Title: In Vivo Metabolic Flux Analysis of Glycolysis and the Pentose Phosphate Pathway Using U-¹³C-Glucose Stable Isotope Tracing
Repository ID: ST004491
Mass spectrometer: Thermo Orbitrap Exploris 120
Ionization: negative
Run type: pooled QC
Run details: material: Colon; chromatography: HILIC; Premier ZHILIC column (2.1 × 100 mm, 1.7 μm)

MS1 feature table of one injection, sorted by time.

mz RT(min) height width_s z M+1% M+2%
80.9652 2.64 9.0e5 4 - - -
153.0017 2.64 8.9e5 4 - - -
202.0788 2.64 8.9e5 7 - - -
88.0404 2.64 6.2e5 4 - - -
268.9410 2.64 5.2e5 3 1 6 11
152.9994 2.64 4.1e5 4 - - -
201.0881 2.64 4.0e5 3 1 10 107
249.9704 2.64 3.5e5 4 - - -
267.9431 2.64 3.3e5 3 - - -
128.0353 2.65 4.5e5 1 - - -
168.9893 2.65 4.0e5 8 - - -
89.0244 2.65 8.2e5 1 - - -
218.0064 2.65 2.6e5 19 1 20 -
258.0750 2.66 1.1e6 4 1 13 -
191.9838 2.67 6.1e5 4 1 10 -
130.0874 2.67 6.0e5 7 - - -
142.9986 2.67 3.0e5 12 - - -
175.0248 2.68 8.8e5 1 - - -
99.0087 2.68 5.1e5 2 - - -
173.0091 2.68 4.4e5 2 - - -
160.0615 2.68 3.4e5 4 - - -
244.9740 2.69 3.5e5 5 - - -
151.0612 2.69 2.9e5 1 - - -
243.9761 2.69 2.8e5 4 - - -
426.0510 2.69 5.0e5 3 - - -
272.1252 2.69 4.3e5 3 1 19 -
318.0508 2.69 3.3e5 5 1 15 -
148.0438 2.70 2.1e6 4 1 7 5
173.0091 2.70 6.1e5 2 - - -
160.9355 2.70 5.3e5 5 - - -
99.0088 2.70 5.2e5 3 1 6 -
337.0214 2.70 5.0e5 5 1 12 -
205.0718 2.70 4.0e5 3 1 10 -
260.0720 2.70 3.8e5 6 - - -
331.0946 2.70 2.7e5 3 1 10 -
175.0247 2.70 1.3e6 1 1 7 -
306.0330 2.70 5.1e5 5 - - -
402.0067 2.70 4.5e5 2 - - -
389.9890 2.70 3.7e5 3 - - -
296.0082 2.70 3.4e5 5 1 12 -
101.0244 2.70 2.7e5 12 - - -
175.0248 2.70 1.3e6 3 1 7 -
414.0334 2.70 4.7e5 4 1 12 -
345.0957 2.70 4.4e5 3 1 19 35
71.0138 2.70 2.7e5 1 - - -
153.9981 2.71 9.1e5 2 - - -
325.0036 2.71 7.6e5 5 1 13 -
256.0593 2.71 6.9e5 6 1 14 37
85.0295 2.71 4.9e5 1 - - -
117.9287 2.71 3.8e5 3 - - -
141.0169 2.71 7.7e5 7 - - -
276.9147 2.71 5.8e5 4 1 6 70
230.0468 2.71 3.7e5 5 - - -
168.8362 2.71 3.5e5 2 - - -
158.9391 2.72 9.9e5 7 - - -
134.8947 2.72 4.7e5 8 - - -
159.9392 2.72 2.6e5 6 - - -
226.9964 2.73 7.7e5 6 1 8 34
173.0091 2.73 6.2e5 1 - - -
265.1479 2.73 4.9e5 6 - - -
151.0612 2.73 1.5e6 4 - - -
191.9838 2.74 5.5e5 1 - - -
269.0667 2.74 4.3e5 3 1 20 -
85.0043 2.74 3.4e5 1 - - -
170.8332 2.74 8.3e5 4 - - -
141.0170 2.74 7.6e5 3 - - -
168.8362 2.74 5.4e5 2 - - -
194.9058 2.75 7.7e5 4 - - -
117.9287 2.75 4.1e5 4 1 8 -
172.8301 2.75 3.8e5 5 1 13 49
103.0401 2.76 2.2e6 1 - - -
171.9469 2.76 4.5e5 2 - - -
204.9652 2.76 4.2e5 2 - - -
249.0787 2.77 7.1e5 2 1 11 -
92.0344 2.77 6.4e5 1 - - -
91.0310 2.77 2.8e5 1 - - -
188.0453 2.77 1.5e6 1 - - -
115.0207 2.77 8.1e5 1 - - -
116.9286 2.78 2.0e6 2 - - -
129.0193 2.78 9.7e5 2 - - -
214.7831 2.78 5.3e5 3 - - -
270.9460 2.78 3.2e5 2 - - -
201.0380 2.78 2.6e6 2 - - -
78.9189 2.78 1.7e6 2 - - -
258.7330 2.78 3.7e5 2 - - -
174.9547 2.78 3.3e5 4 - - -
180.8421 2.78 2.9e5 2 - - -
277.0242 2.79 1.2e6 5 - - -
216.7807 2.79 5.8e5 3 - - -
347.9872 2.79 4.5e5 4 - - -
146.0823 2.79 4.5e5 3 - - -
260.7306 2.79 4.0e5 2 - - -
453.9838 2.79 4.0e5 3 - - -
212.7858 2.79 3.8e5 3 - - -
272.9439 2.79 3.5e5 3 - - -
178.8441 2.79 3.1e5 3 - - -
163.8403 2.79 2.6e5 6 - - -
80.9168 2.79 2.1e6 2 - - -
71.0138 2.79 1.8e6 3 1 4 -
243.9681 2.79 8.4e5 5 - - -
190.0519 2.79 7.3e5 2 - - -
100.9336 2.79 6.9e5 4 - - -
293.0335 2.79 6.0e5 2 - - -
217.0120 2.79 5.6e5 5 - - -
236.9769 2.79 4.6e5 88 - - -
173.9625 2.79 3.8e5 2 - - -
114.0244 2.79 3.3e5 2 - - -
115.9208 2.79 2.9e5 4 - - -
88.0404 2.79 2.7e6 2 1 10 -
202.0788 2.79 2.4e6 4 1 13 -
87.0088 2.79 2.0e6 3 - - -
92.0345 2.79 1.9e6 3 - - -
318.0287 2.79 1.4e6 3 1 12 -
115.0207 2.79 1.1e6 4 - - -
203.0866 2.79 1.0e6 3 - - -
233.9580 2.79 7.6e5 4 - - -
200.0612 2.79 7.3e5 4 - - -
201.0710 2.79 4.4e5 3 - - -
222.0119 2.79 3.9e5 2 - - -
326.0054 2.80 6.1e5 4 - - -
316.1210 2.80 5.6e5 3 - - -
181.9186 2.80 3.9e5 6 - - -
214.9461 2.80 3.1e5 3 - - -
104.0434 2.80 2.7e5 3 - - -
307.0348 2.80 1.7e6 4 - - -
130.0510 2.80 5.1e5 3 - - -
190.0520 2.80 4.9e5 2 - - -
330.1171 2.80 3.6e5 3 - - -
381.9250 2.81 3.2e5 5 - - -
382.9226 2.81 2.9e5 5 - - -
88.0404 2.81 2.5e6 2 1 10 -
270.9754 2.81 4.9e5 5 - - -
472.9543 2.81 2.7e5 4 - - -
129.0194 2.83 1.3e6 2 - - -
173.0092 2.83 8.0e5 2 - - -
116.9286 2.83 1.9e6 3 - - -
256.0593 2.83 5.8e5 2 1 12 43
99.0088 2.83 4.7e5 6 - - -
205.9631 2.84 9.0e5 15 - - -
247.0136 2.84 8.0e5 13 - - -
191.0197 2.84 6.3e5 3 1 8 -
173.0091 2.84 8.7e5 2 - - -
141.0169 2.85 5.2e5 1 - - -
124.9914 2.85 5.1e5 1 - - -
171.0275 2.85 3.1e5 12 - - -
186.0456 2.85 1.2e6 2 - - -
247.0459 2.85 9.9e5 2 1 9 -
171.9469 2.85 5.6e5 3 - - -
310.1144 2.86 6.2e5 4 1 15 -
142.9986 2.86 1.0e6 6 1 6 -
168.9894 2.86 3.5e5 9 - - -
179.0561 2.87 6.7e5 2 - - -
223.0395 2.87 7.9e5 3 - - -
698.3716 2.87 2.8e5 3 - - -
269.0878 2.87 2.7e5 4 1 20 -
191.9838 2.88 4.5e5 4 - - -
668.3611 2.88 3.7e5 3 1 32 -
157.0618 2.88 2.7e5 1 - - -
312.1300 2.88 9.0e5 2 1 15 5
399.1507 2.88 8.3e5 3 1 17 5
130.0874 2.88 3.7e5 9 - - -
126.9872 2.88 3.6e5 1 - - -
157.0619 2.89 7.1e5 2 1 7 -
141.0169 2.89 6.9e5 3 - - -
74.0247 2.89 3.1e5 2 - - -
113.0721 2.89 4.7e5 2 - - -
184.0727 2.89 4.5e5 2 1 10 -
241.0466 2.89 4.1e5 2 1 10 -
258.0750 2.90 1.1e6 2 1 10 35
73.0295 2.90 7.2e5 1 - - -
345.0957 2.90 4.2e5 3 1 18 33
119.0350 2.90 3.4e5 6 - - -
209.0667 2.91 3.9e5 3 - - -
173.0092 2.91 6.8e5 4 - - -
256.0594 2.91 4.2e5 4 1 11 43
99.0088 2.91 4.2e5 3 - - -
101.0244 2.91 3.4e5 5 - - -
245.0434 2.91 2.7e5 3 1 11 38
215.0328 2.92 5.5e5 4 1 8 31
456.1723 2.92 2.9e5 3 1 24 -
168.8361 2.92 2.7e5 1 - - -
309.1127 2.93 1.0e6 3 - - -
73.0295 2.93 2.1e6 2 1 4 -
402.1172 2.93 1.1e6 3 1 19 34
282.0290 2.93 7.4e5 2 1 8 -
429.1362 2.93 6.5e5 2 1 18 8
85.0043 2.93 3.6e5 12 - - -
142.9986 2.94 3.6e5 5 - - -
158.9391 2.94 9.5e5 8 - - -
129.0194 2.94 6.7e5 2 - - -
170.8332 2.95 1.2e6 2 - - -
191.9838 2.95 5.4e5 4 - - -
85.0043 2.95 3.2e5 3 - - -
117.9287 2.97 4.5e5 17 - - -
170.8332 2.97 1.4e6 4 1 6 -
194.9058 2.98 1.1e6 8 - - -
141.0169 2.98 9.1e5 6 - - -
168.8363 2.98 8.4e5 5 - - -
165.8373 2.98 4.0e5 5 - - -
163.8403 2.98 3.8e5 5 - - -
